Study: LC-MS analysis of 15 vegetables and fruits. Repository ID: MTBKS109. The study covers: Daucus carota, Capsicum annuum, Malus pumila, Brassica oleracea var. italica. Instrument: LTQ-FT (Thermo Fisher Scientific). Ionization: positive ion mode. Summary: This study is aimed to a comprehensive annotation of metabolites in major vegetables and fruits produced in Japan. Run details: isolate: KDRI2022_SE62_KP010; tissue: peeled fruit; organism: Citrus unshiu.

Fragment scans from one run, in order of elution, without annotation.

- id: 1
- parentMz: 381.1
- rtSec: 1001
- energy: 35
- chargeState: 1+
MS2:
[201.0,100]
[219.0,96]
[363.2,39]
[362.5,26]
[335.3,17]
[275.0,9]
[251.2,8]
[255.2,8]
[345.0,6]
[218.1,6]
[231.2,6]
[252.0,5]
[300.3,5]
[156.1,4]
//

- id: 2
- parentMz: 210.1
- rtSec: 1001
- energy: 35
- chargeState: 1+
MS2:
[192.8,100]
[175.0,6]
//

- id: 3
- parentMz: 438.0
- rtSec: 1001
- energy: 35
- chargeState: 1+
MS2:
[394.0,100]
[419.0,3]
[419.9,3]
[348.0,1]
//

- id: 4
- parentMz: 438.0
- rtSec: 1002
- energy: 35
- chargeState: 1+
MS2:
[420.9,100]
[394.0,27]
[395.1,16]
[403.0,11]
[333.1,8]
[377.0,4]
[305.0,3]
[315.1,2]
[335.0,1]
[306.9,1]
//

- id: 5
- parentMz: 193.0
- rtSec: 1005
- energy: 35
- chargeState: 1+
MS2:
[174.8,100]
[146.9,9]
[156.9,2]
[165.1,1]
//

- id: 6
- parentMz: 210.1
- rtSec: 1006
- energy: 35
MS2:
[192.8,100]
[174.9,6]
//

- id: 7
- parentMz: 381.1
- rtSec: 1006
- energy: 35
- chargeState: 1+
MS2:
[201.0,100]
[219.0,59]
[363.2,45]
[362.3,26]
[372.9,16]
[202.1,15]
[320.4,10]
[249.1,9]
[285.1,7]
[275.1,7]
[334.2,5]
[254.3,4]
[337.2,4]
[338.9,4]
//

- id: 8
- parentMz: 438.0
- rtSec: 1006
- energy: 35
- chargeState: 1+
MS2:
[393.9,100]
[420.0,3]
[419.0,2]
[347.9,1]
//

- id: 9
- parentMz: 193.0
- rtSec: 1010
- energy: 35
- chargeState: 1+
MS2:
[174.9,100]
[146.9,7]
[156.9,2]
[165.0,1]
//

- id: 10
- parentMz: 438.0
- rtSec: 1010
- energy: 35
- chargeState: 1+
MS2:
[394.0,100]
[419.0,3]
[420.0,2]
[347.9,1]
//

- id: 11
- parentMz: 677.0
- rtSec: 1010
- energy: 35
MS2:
[659.4,100]
[579.3,60]
[485.3,56]
[515.1,50]
[419.4,50]
[504.1,40]
[483.9,29]
[388.5,25]
[601.2,20]
[631.4,20]
//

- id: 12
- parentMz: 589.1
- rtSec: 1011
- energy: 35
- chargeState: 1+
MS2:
[427.0,100]
[409.0,54]
[367.0,19]
[397.1,18]
[307.1,18]
[277.0,12]
[391.1,11]
[544.0,8]
[571.1,7]
[336.9,6]
[545.1,6]
[396.5,5]
[306.5,5]
[319.0,4]
//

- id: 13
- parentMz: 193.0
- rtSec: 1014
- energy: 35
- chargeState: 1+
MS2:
[174.9,100]
[146.8,9]
[156.9,2]
[165.0,1]
//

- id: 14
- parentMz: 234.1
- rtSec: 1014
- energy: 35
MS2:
[216.1,100]
[206.1,20]
[174.1,15]
[192.1,11]
[215.2,9]
[188.1,8]
[205.3,5]
[190.2,4]
[85.9,4]
[164.0,4]
[148.0,3]
[176.1,3]
[217.1,3]
[178.0,3]
//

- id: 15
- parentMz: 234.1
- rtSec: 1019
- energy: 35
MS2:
[216.1,100]
[206.0,23]
[192.1,17]
[215.4,17]
[188.0,13]
[174.1,12]
[86.0,7]
[190.2,6]
[162.2,4]
[198.1,4]
[176.1,4]
[191.3,3]
[160.1,3]
[87.0,3]
//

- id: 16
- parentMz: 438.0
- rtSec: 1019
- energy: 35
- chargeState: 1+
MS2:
[420.9,100]
[394.0,26]
[395.1,15]
[403.0,9]
[333.0,9]
[377.0,4]
[305.1,3]
[315.0,2]
//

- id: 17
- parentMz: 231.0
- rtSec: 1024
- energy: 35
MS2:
[213.1,100]
[212.2,48]
[203.1,40]
[195.1,22]
[185.1,18]
[202.0,16]
[143.0,14]
[183.2,12]
[182.2,11]
[194.2,11]
[175.0,9]
[140.1,8]
[129.1,8]
[189.1,8]
//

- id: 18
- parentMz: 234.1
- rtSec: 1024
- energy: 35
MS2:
[216.1,100]
[206.0,20]
[192.1,15]
[215.2,13]
[188.0,13]
[174.0,11]
[86.0,6]
[86.9,5]
[190.1,5]
[198.1,4]
[148.1,4]
[191.2,3]
[204.1,3]
[162.3,3]
//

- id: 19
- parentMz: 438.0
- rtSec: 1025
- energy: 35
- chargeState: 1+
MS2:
[420.9,100]
[394.0,30]
[395.1,19]
[402.9,9]
[333.1,9]
[376.9,5]
[305.1,3]
[420.0,3]
[315.1,2]
[335.0,1]
[349.0,1]
//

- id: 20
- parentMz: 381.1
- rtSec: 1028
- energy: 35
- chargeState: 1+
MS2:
[201.0,100]
[219.0,89]
[363.1,38]
[236.2,19]
[276.1,12]
[337.0,11]
[225.3,10]
[264.1,9]
[251.3,9]
[260.6,7]
[302.8,6]
[347.9,5]
[345.1,5]
[317.9,5]
//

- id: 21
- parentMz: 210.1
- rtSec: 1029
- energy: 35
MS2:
[192.8,100]
[174.9,5]
//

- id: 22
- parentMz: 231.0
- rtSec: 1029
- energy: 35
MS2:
[213.1,100]
[212.0,41]
[184.9,22]
[195.0,19]
[203.0,17]
[183.1,14]
[142.1,8]
[202.1,8]
[141.0,8]
[144.8,7]
[184.0,7]
[194.1,6]
[98.0,6]
[201.1,6]
//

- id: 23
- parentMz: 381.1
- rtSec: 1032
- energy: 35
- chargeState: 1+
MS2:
[201.0,100]
[219.0,91]
[363.1,48]
[362.3,20]
[308.5,11]
[337.1,11]
[202.0,7]
[335.2,6]
[284.7,6]
[318.5,6]
[307.5,5]
[263.9,5]
[189.0,5]
[334.1,5]
//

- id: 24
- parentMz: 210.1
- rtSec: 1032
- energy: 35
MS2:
[192.8,100]
[174.9,7]
//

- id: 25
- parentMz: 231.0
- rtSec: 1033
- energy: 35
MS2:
[213.1,100]
[212.0,80]
[195.0,58]
[184.0,33]
[141.0,31]
[202.9,29]
[194.1,24]
[182.3,22]
[174.9,22]
[183.1,22]
[171.1,19]
[144.9,14]
[189.2,14]
[165.9,12]
//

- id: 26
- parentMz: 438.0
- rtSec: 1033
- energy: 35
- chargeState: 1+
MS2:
[393.9,100]
[419.0,5]
[420.1,4]
//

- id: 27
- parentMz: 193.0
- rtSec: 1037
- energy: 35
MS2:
[174.9,100]
[146.9,9]
[157.0,3]
[165.0,2]
//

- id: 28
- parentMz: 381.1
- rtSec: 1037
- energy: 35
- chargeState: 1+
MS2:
[200.9,100]
[219.1,83]
[363.1,61]
[202.1,10]
[344.7,8]
[223.2,8]
[353.5,7]
[273.0,7]
[308.5,5]
[335.2,5]
[310.3,4]
[336.6,4]
[333.4,3]
[265.4,3]
//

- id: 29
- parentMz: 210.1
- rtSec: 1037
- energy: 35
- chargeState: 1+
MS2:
[192.8,100]
[174.8,6]
//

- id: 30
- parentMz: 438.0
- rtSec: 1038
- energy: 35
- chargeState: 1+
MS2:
[394.0,100]
[419.0,4]
[419.9,4]
[348.1,1]
//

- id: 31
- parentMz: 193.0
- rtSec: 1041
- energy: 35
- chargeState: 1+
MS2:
[174.9,100]
[146.9,10]
[156.9,3]
[164.1,2]
[165.1,1]
//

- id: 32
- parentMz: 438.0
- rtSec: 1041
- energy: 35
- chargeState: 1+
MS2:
[394.0,100]
[419.0,6]
[420.0,4]
[347.9,2]
//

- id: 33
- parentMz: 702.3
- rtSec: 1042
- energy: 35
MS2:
[515.8,100]
[336.9,87]
[683.7,67]
[634.9,62]
[434.4,35]
//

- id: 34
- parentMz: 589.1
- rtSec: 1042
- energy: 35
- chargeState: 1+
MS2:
[427.0,100]
[409.0,67]
[396.9,28]
[307.0,25]
[366.9,24]
[391.1,15]
[277.0,14]
[336.8,10]
[544.1,9]
[571.0,8]
[425.9,6]
[545.2,5]
[382.1,3]
[318.9,3]
//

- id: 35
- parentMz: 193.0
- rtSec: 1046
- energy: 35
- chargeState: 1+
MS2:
[174.9,100]
[146.9,9]
[156.9,3]
[164.1,1]
//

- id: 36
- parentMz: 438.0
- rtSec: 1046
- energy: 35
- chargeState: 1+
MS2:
[420.9,100]
[394.0,23]
[395.0,12]
[403.0,10]
[333.0,8]
[376.9,5]
[305.0,3]
[315.0,2]
[335.0,1]
//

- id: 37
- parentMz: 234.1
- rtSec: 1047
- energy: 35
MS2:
[216.2,100]
[206.1,19]
[192.0,15]
[174.0,11]
[188.0,10]
[215.2,7]
[197.9,5]
[87.0,5]
[85.9,4]
[190.0,4]
[204.1,4]
[164.0,3]
[162.0,3]
[192.8,2]
//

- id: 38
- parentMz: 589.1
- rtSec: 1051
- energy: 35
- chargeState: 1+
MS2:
[427.0,100]
[409.0,65]
[396.9,26]
[306.9,26]
[367.0,24]
[277.0,10]
[391.1,10]
[337.0,9]
[425.8,7]
[544.1,6]
[319.0,5]
[571.1,5]
[545.2,4]
[373.1,4]
//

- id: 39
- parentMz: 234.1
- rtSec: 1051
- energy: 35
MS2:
[216.0,100]
[206.0,20]
[174.0,14]
[192.1,13]
[188.0,12]
[215.1,9]
[85.9,7]
[176.0,5]
[197.9,5]
[204.2,4]
[190.1,4]
[217.1,4]
[160.0,4]
[87.0,4]
//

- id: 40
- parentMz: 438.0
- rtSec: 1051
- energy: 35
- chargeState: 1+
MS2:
[420.9,100]
[395.1,13]
[394.0,11]
[403.0,10]
[333.1,8]
[377.1,4]
[305.0,3]
[315.0,2]
[270.9,1]
[335.0,1]
[376.4,1]
//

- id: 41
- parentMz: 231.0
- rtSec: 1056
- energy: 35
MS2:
[213.0,100]
[212.0,81]
[194.2,29]
[195.1,26]
[183.0,18]
[166.0,18]
[185.1,14]
[189.2,12]
[184.0,12]
[141.2,10]
[140.0,10]
[152.8,9]
[203.2,9]
[170.3,9]
//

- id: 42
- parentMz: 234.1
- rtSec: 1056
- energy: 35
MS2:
[216.0,100]
[206.0,23]
[192.1,16]
[188.1,12]
[215.2,11]
[174.0,9]
[198.0,5]
[85.9,5]
[190.1,4]
[162.0,4]
[146.0,3]
[160.0,3]
[204.1,3]
[191.0,3]
//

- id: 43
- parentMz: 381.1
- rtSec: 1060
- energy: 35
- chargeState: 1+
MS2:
[219.0,100]
[201.0,77]
[363.1,21]
[306.9,11]
[344.6,10]
[345.3,10]
[362.3,9]
[283.2,7]
[337.3,7]
[156.0,6]
[340.0,5]
[360.2,4]
[208.2,3]
[279.3,3]
//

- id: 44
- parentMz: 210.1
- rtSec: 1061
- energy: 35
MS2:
[192.8,100]
[174.8,6]
//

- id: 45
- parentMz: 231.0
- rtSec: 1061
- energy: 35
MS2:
[213.0,100]
[212.0,35]
[195.1,24]
[203.0,19]
[183.0,15]
[185.0,14]
[202.1,11]
[184.1,10]
[171.1,9]
[181.9,9]
[189.0,9]
[170.4,9]
[148.7,8]
[166.1,7]
//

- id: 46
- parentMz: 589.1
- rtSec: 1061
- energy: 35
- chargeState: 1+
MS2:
[427.0,100]
[409.1,61]
[367.0,31]
[397.0,24]
[307.1,20]
[390.9,14]
[277.0,13]
[336.8,11]
[571.0,9]
[544.0,7]
[408.3,6]
[425.9,6]
[545.1,5]
[319.0,4]
//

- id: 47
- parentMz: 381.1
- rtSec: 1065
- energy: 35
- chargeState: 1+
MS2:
[201.0,100]
[219.0,91]
[363.1,44]
[345.0,15]
[362.2,14]
[335.1,12]
[252.2,11]
[147.0,9]
[307.0,8]
[371.7,8]
[321.3,6]
[364.2,6]
[339.1,6]
[319.2,6]
//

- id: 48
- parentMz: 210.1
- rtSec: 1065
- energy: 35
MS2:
[192.8,100]
[175.0,7]
//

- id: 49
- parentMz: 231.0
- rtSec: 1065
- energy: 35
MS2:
[213.0,100]
[212.1,65]
[195.0,42]
[202.1,24]
[186.0,16]
[141.0,16]
[184.1,15]
[189.1,15]
[194.0,14]
[203.2,13]
[183.0,12]
[170.9,11]
[185.2,11]
[126.8,11]
//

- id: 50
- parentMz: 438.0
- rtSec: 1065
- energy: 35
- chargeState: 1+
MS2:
[394.0,100]
[419.9,4]
[419.0,3]
[348.0,1]
//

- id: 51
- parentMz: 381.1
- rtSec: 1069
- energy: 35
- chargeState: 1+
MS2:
[218.9,100]
[201.0,92]
[363.0,31]
[345.3,31]
[321.2,10]
[115.1,9]
[362.1,8]
[202.2,8]
[372.4,7]
[335.6,7]
[333.4,7]
[162.3,6]
[150.9,5]
[327.4,5]
//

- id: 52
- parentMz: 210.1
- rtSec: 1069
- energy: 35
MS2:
[192.8,100]
[174.9,6]
//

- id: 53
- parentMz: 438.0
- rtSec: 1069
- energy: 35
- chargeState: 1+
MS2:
[393.9,100]
[420.0,4]
[419.0,4]
[348.0,1]
//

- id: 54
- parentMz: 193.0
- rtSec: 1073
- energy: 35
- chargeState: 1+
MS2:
[174.8,100]
[146.8,11]
[156.9,3]
[165.0,2]
[164.1,1]
//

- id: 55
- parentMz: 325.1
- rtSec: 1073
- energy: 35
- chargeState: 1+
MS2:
[268.1,100]
[269.1,19]
[289.0,7]
[307.1,3]
[212.1,3]
[306.2,3]
[271.0,3]
[162.9,2]
[288.2,2]
[144.9,1]
[198.0,1]
[259.0,1]
[127.0,1]
[253.0,1]
//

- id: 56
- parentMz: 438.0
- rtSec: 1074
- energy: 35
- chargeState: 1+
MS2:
[394.0,100]
[420.0,5]
[419.0,4]
[348.0,1]
//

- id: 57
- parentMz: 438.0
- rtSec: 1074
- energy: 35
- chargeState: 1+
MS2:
[420.9,100]
[394.0,16]
[395.0,13]
[403.0,9]
[333.0,8]
[377.0,5]
[305.1,3]
[314.9,2]
[335.0,1]
[359.0,1]
//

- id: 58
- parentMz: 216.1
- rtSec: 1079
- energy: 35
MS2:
[198.0,100]
[125.9,25]
[188.1,1]
//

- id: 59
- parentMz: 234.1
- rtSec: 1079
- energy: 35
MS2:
[216.1,100]
[206.1,19]
[174.1,12]
[192.0,12]
[188.1,12]
[215.4,11]
[198.0,5]
[190.1,5]
[162.0,4]
[204.2,3]
[85.9,3]
[176.1,2]
[193.1,2]
[160.0,2]
//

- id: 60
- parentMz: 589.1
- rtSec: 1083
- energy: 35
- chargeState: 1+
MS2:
[427.0,100]
[409.0,61]
[366.9,23]
[396.9,22]
[307.0,21]
[276.9,14]
[391.0,14]
[336.9,9]
[544.1,5]
[571.1,4]
[319.0,4]
[425.8,4]
[373.1,3]
[303.1,2]
//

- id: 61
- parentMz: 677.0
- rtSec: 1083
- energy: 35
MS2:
[541.2,100]
[658.4,82]
[561.5,70]
[374.8,22]
//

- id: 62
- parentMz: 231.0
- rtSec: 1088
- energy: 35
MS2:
[213.0,100]
[212.0,84]
[195.0,39]
[185.1,26]
[203.0,22]
[184.1,19]
[194.1,19]
[140.0,13]
[202.0,13]
[85.9,11]
[152.1,11]
[149.0,11]
[143.1,10]
[183.2,9]
//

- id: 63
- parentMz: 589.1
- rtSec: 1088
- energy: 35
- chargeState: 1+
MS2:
[427.0,100]
[409.1,71]
[397.0,24]
[306.9,22]
[367.0,21]
[391.1,16]
[276.9,14]
[336.9,9]
[570.9,6]
[426.1,6]
[544.1,5]
[318.8,4]
[373.0,4]
[545.2,3]
//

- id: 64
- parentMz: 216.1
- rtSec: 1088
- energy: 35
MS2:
[198.0,100]
[125.9,29]
[188.1,1]
//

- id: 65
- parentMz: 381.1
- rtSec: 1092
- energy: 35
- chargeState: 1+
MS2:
[363.0,100]
[219.1,89]
[200.9,77]
[260.9,16]
[362.1,14]
[319.0,13]
[337.1,11]
[242.7,11]
[218.2,11]
[235.3,11]
[320.7,9]
[268.3,7]
[156.1,7]
[361.2,7]
//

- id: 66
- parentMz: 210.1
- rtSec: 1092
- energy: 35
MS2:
[192.8,100]
[174.9,6]
//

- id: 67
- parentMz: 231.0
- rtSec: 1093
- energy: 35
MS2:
[213.1,100]
[212.1,76]
[203.0,36]
[195.0,30]
[185.1,26]
[142.9,23]
[202.1,18]
[183.0,17]
[194.0,16]
[184.0,12]
[170.9,9]
[140.0,8]
[167.1,8]
[139.0,8]
//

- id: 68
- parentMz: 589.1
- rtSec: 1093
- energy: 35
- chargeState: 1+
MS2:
[427.0,100]
[409.0,58]
[397.0,21]
[307.0,20]
[367.0,20]
[391.1,13]
[277.0,11]
[337.0,9]
[544.0,7]
[425.9,6]
[571.1,6]
[318.9,3]
[545.1,3]
[372.9,3]
//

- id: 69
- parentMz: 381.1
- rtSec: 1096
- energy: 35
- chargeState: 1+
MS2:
[219.0,100]
[200.9,99]
[363.2,48]
[345.3,30]
[362.4,16]
[321.1,12]
[130.0,12]
[335.6,10]
[202.0,8]
[235.2,7]
[215.2,7]
[146.9,6]
[308.2,6]
[246.2,4]
//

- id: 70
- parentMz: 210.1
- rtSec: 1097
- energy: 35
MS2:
[192.8,100]
[175.0,6]
//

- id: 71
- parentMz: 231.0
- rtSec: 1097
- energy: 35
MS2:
[213.0,100]
[212.0,61]
[195.0,49]
[185.0,39]
[203.1,30]
[202.0,24]
[183.0,24]
[194.1,21]
[184.0,15]
[166.0,14]
[187.9,14]
[188.9,13]
[144.2,12]
[141.0,12]
//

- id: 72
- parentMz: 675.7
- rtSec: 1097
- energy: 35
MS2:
[409.1,100]
[392.2,71]
[483.0,63]
[527.8,32]
[657.1,32]
[353.5,31]
[495.2,27]
[530.8,26]
[308.8,25]
[271.1,25]
[658.5,23]
[512.9,20]
[499.2,17]
[415.4,14]
//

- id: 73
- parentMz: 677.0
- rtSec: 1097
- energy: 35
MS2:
[485.0,100]
[334.0,83]
[650.0,73]
//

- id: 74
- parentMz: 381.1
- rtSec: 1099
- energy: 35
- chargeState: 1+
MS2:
[201.0,100]
[219.0,83]
[363.2,56]
[345.2,21]
[362.4,19]
[336.9,14]
[335.1,13]
[202.1,12]
[218.4,11]
[179.1,10]
[237.0,9]
[326.3,5]
[279.2,4]
[216.8,4]
//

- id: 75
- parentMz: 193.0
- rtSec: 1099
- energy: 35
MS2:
[174.9,100]
[146.9,11]
[156.9,3]
[165.0,2]
[164.2,1]
//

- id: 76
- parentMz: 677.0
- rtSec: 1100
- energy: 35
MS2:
[649.8,100]
[506.3,94]
[560.8,83]
[319.3,83]
[415.3,42]
[335.2,19]
[642.1,13]
[496.1,12]
//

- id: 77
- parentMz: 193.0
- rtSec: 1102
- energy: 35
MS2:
[174.9,100]
[146.8,9]
[156.9,3]
[165.0,2]
[164.0,1]
//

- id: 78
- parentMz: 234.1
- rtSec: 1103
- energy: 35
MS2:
[216.0,100]
[206.2,19]
[192.0,11]
[174.0,8]
[188.1,7]
[198.0,3]
[176.1,3]
[190.1,3]
[160.0,3]
[162.0,2]
[146.0,2]
[205.2,2]
[149.1,2]
[191.1,2]
//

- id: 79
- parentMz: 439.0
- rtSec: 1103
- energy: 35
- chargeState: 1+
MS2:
[420.9,100]
[394.0,11]
[403.1,10]
[395.1,10]
[333.1,8]
[377.0,4]
[305.0,4]
[315.0,2]
[335.1,2]
[359.1,1]
//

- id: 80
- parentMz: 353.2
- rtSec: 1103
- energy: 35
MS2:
[322.2,100]
[191.1,64]
[160.0,56]
[310.1,52]
[148.1,10]
[335.2,3]
[292.1,2]
[274.2,1]
[317.3,1]
//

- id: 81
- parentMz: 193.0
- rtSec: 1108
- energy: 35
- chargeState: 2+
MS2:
[174.9,100]
[146.9,11]
[156.9,4]
[165.1,2]
[164.1,2]
//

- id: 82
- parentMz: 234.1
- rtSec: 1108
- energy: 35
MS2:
[216.1,100]
[206.1,14]
[192.1,14]
[174.0,12]
[188.1,9]
[198.0,4]
[215.2,4]
[190.1,3]
[159.9,3]
[191.1,3]
[176.1,2]
[146.0,2]
[161.9,2]
[133.9,2]
//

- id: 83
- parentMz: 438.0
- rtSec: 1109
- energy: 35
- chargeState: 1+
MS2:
[393.9,100]
[419.9,4]
[418.9,4]
[347.9,1]
//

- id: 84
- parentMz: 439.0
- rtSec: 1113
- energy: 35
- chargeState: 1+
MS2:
[420.9,100]
[394.0,22]
[395.0,13]
[403.0,10]
[333.1,9]
[376.9,5]
[304.9,4]
[315.0,2]
[335.0,1]
[271.0,1]
//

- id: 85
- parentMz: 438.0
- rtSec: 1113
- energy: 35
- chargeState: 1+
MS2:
[394.0,100]
[419.0,5]
[420.0,4]
[347.8,1]
//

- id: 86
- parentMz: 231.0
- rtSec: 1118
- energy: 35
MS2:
[213.0,100]
[212.1,91]
[195.0,52]
[185.1,31]
[203.1,23]
[202.1,18]
[184.0,17]
[194.2,15]
[183.2,13]
[142.0,12]
[139.9,11]
[143.0,9]
[99.0,7]
[174.3,6]
//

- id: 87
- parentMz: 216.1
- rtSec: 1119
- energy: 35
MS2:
[198.1,100]
[125.9,27]
[188.0,2]
//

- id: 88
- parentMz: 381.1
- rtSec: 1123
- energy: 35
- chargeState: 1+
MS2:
[218.9,100]
[201.0,78]
[363.2,55]
[333.1,16]
[345.1,13]
[306.9,12]
[202.0,9]
[172.2,8]
[323.3,8]
[337.3,8]
[293.0,8]
[324.0,8]
[291.5,7]
[294.4,7]
//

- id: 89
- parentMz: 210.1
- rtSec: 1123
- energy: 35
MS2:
[192.9,100]
[174.9,6]
//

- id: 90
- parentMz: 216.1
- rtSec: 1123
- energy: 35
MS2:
[198.1,100]
[125.9,25]
[188.0,1]
//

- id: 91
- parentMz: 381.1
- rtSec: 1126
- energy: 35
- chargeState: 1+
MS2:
[219.0,100]
[201.0,94]
[363.2,64]
[321.0,21]
[362.2,12]
[345.1,10]
[137.0,10]
[372.1,8]
[275.2,8]
[254.1,8]
[336.9,6]
[278.3,6]
[251.0,6]
[202.1,6]
//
